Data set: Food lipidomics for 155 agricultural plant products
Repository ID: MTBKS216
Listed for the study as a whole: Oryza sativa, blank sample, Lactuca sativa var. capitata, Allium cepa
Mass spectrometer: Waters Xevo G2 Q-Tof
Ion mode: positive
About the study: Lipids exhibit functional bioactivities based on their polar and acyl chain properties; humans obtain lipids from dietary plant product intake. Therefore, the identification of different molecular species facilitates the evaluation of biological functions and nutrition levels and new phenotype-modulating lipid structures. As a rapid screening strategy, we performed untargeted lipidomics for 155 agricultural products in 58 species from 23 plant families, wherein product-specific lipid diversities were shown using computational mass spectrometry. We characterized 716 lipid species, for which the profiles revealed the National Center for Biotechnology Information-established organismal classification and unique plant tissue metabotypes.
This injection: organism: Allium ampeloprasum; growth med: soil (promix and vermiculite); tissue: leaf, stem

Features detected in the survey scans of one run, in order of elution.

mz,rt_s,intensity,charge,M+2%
203.0603,33,1.5e3,-,-
315.0878,33,1.2e3,-,-
197.0032,33,1.1e3,-,-
156.9833,33,6.5e2,-,-
359.0107,33,4.1e2,-,-
139.0586,33,2.8e2,-,-
137.0627,33,6.8e2,-,-
257.1916,33,4.2e2,-,-
390.9921,33,3.0e2,-,-
317.2134,33,2.8e2,-,-
358.0242,33,2.8e2,-,-
309.0514,34,6.1e2,-,-
237.0339,34,5.3e2,-,-
219.0391,34,4.9e2,-,-
155.9743,34,4.6e2,-,-
113.0936,34,3.6e2,-,-
130.0400,34,2.8e2,-,-
113.0998,34,2.8e2,-,-
266.9980,34,9.0e2,-,-
209.1555,34,8.8e2,-,-
171.1429,34,4.8e2,-,-
204.1407,34,3.6e2,-,-
149.0251,34,3.6e2,-,-
209.1518,35,1.0e3,-,-
317.2057,35,4.3e2,-,-
268.9925,35,2.7e2,-,-
197.0070,36,9.2e2,-,-
145.0706,36,2.8e2,-,-
182.9912,37,3.0e2,-,-
267.0033,38,9.7e2,-,-
203.0501,38,8.3e2,-,-
279.0931,38,3.4e2,-,-
163.0317,38,3.1e2,-,-
239.0609,38,3.1e2,-,-
348.9587,38,5.4e2,-,-
170.1337,38,3.4e2,-,-
184.1022,39,9.3e2,-,-
171.0790,39,7.9e2,-,-
302.0710,39,7.0e2,-,-
146.9830,39,5.1e2,-,-
268.0051,39,4.7e2,-,-
185.1088,39,1.0e3,-,-
165.0410,39,7.4e2,-,-
147.9347,39,5.6e2,-,-
359.0287,39,5.3e2,-,-
267.0003,40,1.3e3,-,-
591.0362,40,4.0e2,-,-
182.9863,41,3.7e2,-,-
425.0892,42,4.0e2,-,-
518.0244,42,2.9e2,-,-
519.0260,42,5.1e2,-,-
323.1037,42,5.0e2,-,-
196.9949,42,2.9e2,-,-
115.0796,42,2.7e2,-,-
388.9618,43,3.1e2,-,-
203.0536,43,4.7e2,-,-
165.0436,43,9.3e2,-,-
190.9547,43,5.7e2,-,-
188.9560,43,5.4e2,-,-
197.0032,43,4.2e2,-,-
517.0148,44,6.6e2,-,-
170.1286,44,7.2e2,-,-
195.1392,44,1.3e3,-,-
288.2914,44,8.2e2,-,-
181.1257,44,6.3e2,-,-
388.9828,44,5.1e2,-,-
228.0720,44,3.3e2,-,-
155.9799,44,2.8e2,-,-
129.0374,44,5.4e2,-,-
551.0023,44,3.4e2,-,-
136.9544,44,3.4e2,-,-
188.9597,45,6.6e2,-,-
218.1571,45,4.3e2,-,-
213.1498,45,3.4e2,-,-
104.9840,45,3.1e2,-,-
386.9595,45,7.8e2,-,-
202.1270,45,5.1e2,-,-
354.9995,45,3.5e2,-,-
170.1265,45,3.8e2,-,-
237.1837,45,3.7e2,-,-
518.0089,45,3.0e2,-,-
156.9801,45,2.8e2,-,-
167.0570,46,7.4e2,-,-
218.1537,46,5.0e2,-,-
269.1621,46,2.8e2,-,-
187.1323,46,8.8e2,-,-
144.9841,46,6.5e2,-,-
185.1091,46,5.4e2,-,-
381.0712,46,3.0e2,-,-
270.2028,47,1.4e3,1,-
517.0127,47,9.0e2,-,-
343.2347,47,4.3e2,-,-
228.0700,47,3.1e2,-,-
239.0573,47,2.8e2,-,-
283.1811,47,4.8e2,-,-
420.9512,48,8.6e2,-,-
131.0546,48,6.3e2,-,-
285.0134,48,5.7e2,-,-
149.9331,48,7.2e2,-,-
388.9786,49,4.2e2,1,-
202.1175,49,2.7e2,-,-
144.9813,49,6.5e2,-,-
235.0263,49,5.8e2,-,-
467.9287,49,3.3e2,-,-
230.2499,49,2.8e2,-,-
163.0268,49,2.7e2,-,-
422.9493,49,7.3e2,-,-
772.4572,49,4.2e2,-,-
147.9276,50,4.3e2,-,-
118.0919,50,3.4e2,-,-
343.2162,50,7.1e2,-,-
197.0014,50,5.7e2,-,-
136.9565,50,4.2e2,-,-
465.9361,50,3.9e2,-,-
334.8879,50,3.6e2,-,-
147.0334,50,3.0e2,-,-
190.9594,50,5.8e2,-,-
145.0157,50,4.2e2,-,-
336.8851,51,4.9e2,-,-
239.0588,51,3.2e2,-,-
324.2299,51,9.0e2,-,-
519.0253,51,5.8e2,-,-
129.0363,51,5.2e2,-,-
269.0006,51,2.8e2,-,-
420.9514,51,1.1e3,-,-
275.1956,51,1.0e3,-,-
344.9476,51,4.0e2,-,-
388.9885,51,6.1e2,-,-
135.1192,52,5.1e2,-,-
228.1697,52,3.7e2,-,-
115.0577,52,3.2e2,-,-
288.2914,52,9.2e2,-,-
227.0730,52,5.5e2,-,-
155.9784,52,4.7e2,-,-
468.9138,52,4.2e2,-,-
159.0838,52,2.7e2,-,-
181.1237,52,8.7e2,-,-
420.9590,52,4.6e2,-,-
187.1356,53,4.6e2,-,-
170.1330,53,4.4e2,-,-
241.2036,53,3.4e2,-,-
519.0207,53,6.6e2,-,-
235.0251,53,5.4e2,-,-
207.1629,53,3.1e2,-,-
129.0398,53,3.7e2,-,-
155.9745,54,3.7e2,-,-
145.0138,54,4.7e2,-,-
129.1021,54,4.3e2,-,-
386.9713,54,4.2e2,-,-
147.0300,54,3.4e2,-,-
519.0371,54,6.1e2,-,-
181.1242,54,1.0e3,-,-
344.9410,54,9.8e2,-,-
628.9335,54,3.7e2,-,-
1064.5278,55,7.7e2,-,-
197.0047,55,5.5e2,-,-
149.0261,55,4.4e2,-,-
153.1274,55,4.3e2,-,-
1067.5407,55,4.0e2,-,-
342.9363,56,9.5e2,-,-
144.9837,56,7.8e2,-,-
580.9823,56,5.3e2,-,-
136.9570,56,4.3e2,-,-
435.2886,56,1.2e3,-,-
464.9254,56,7.4e2,-,-
275.2032,56,5.4e2,-,-
550.9916,56,4.2e2,-,-
317.1955,56,4.2e2,-,-
385.9678,56,2.8e2,-,-
255.1959,56,4.6e2,-,-
464.9341,56,4.3e2,-,-
550.9992,57,4.7e2,-,-
1049.5067,57,3.2e2,-,-
1066.5370,57,5.4e2,-,-
209.1886,57,3.2e2,-,-
1066.5224,57,5.6e2,-,-
454.3334,57,4.2e2,-,-
235.0307,57,3.1e2,-,-
298.9791,57,2.9e2,-,-
221.1199,58,8.1e2,-,-
1071.4779,58,2.9e2,-,-
1065.5543,58,2.8e2,-,-
300.9677,58,2.7e2,-,-
342.9465,58,6.8e2,-,-
454.3200,58,3.7e2,-,-
1071.5008,58,2.7e2,1,-
197.0015,58,6.5e2,-,-
519.0242,58,4.6e2,-,-
332.2797,58,3.1e2,-,-
182.9861,58,3.0e2,-,-
304.2932,58,3.8e2,-,-
181.1212,59,4.1e2,-,-
314.2702,59,4.9e2,-,-
317.1958,59,4.6e2,-,-
1064.5135,59,4.2e2,-,-
203.1088,59,3.3e2,-,-
182.9897,59,3.2e2,-,-
1067.5116,59,3.0e2,-,-
277.1809,59,5.4e2,-,-
342.9360,59,5.1e2,-,-
